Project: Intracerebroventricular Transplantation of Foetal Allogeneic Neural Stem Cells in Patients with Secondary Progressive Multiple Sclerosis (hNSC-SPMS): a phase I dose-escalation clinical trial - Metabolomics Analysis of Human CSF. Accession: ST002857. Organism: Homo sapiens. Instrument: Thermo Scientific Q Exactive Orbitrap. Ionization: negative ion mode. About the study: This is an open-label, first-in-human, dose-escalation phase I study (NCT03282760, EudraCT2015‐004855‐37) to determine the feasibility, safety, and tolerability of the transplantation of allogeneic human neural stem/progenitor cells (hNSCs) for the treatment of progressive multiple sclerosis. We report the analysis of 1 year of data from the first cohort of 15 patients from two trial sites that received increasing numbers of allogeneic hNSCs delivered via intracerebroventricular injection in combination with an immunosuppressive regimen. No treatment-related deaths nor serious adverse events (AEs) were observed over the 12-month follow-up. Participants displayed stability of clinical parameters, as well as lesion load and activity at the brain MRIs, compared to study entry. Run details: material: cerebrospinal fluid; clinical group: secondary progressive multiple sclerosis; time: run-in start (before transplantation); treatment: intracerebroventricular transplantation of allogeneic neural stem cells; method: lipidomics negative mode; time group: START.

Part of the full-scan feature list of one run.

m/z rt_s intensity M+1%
223.119 165 1.1e5 -
179.904 165 1.0e5 -
433.029 165 1.0e5 -
178.098 165 5.5e4 -
159.975 165 4.9e4 -
171.102 166 4.2e4 -
449.080 167 9.6e4 -
355.033 167 6.2e4 -
193.098 167 4.4e4 -
338.989 167 1.0e5 -
417.072 167 7.1e4 -
202.987 167 4.9e4 -
530.136 168 9.7e4 -
157.097 168 6.6e4 -
226.987 168 1.0e5 -
163.087 168 5.6e4 -
143.045 168 4.4e4 -
226.144 169 4.5e4 -
146.965 170 1.0e5 -
179.056 170 1.1e5 -
507.047 170 9.5e4 -
340.998 173 9.9e4 -
311.169 173 7.6e4 -
165.261 174 8.9e4 -
669.174 174 8.7e4 -
312.498 174 7.6e4 -
1071.276 174 9.2e4 87
316.058 174 7.0e4 -
164.818 174 5.5e4 -
149.198 174 4.4e4 -
432.032 176 8.7e4 -
223.145 176 6.3e4 -
659.026 177 1.0e5 -
343.053 177 8.2e4 -
660.027 177 7.7e4 -
822.165 177 6.0e4 -
375.024 177 5.3e4 -
189.112 177 5.0e4 -
1001.256 177 4.8e4 -
366.270 177 3.7e4 -
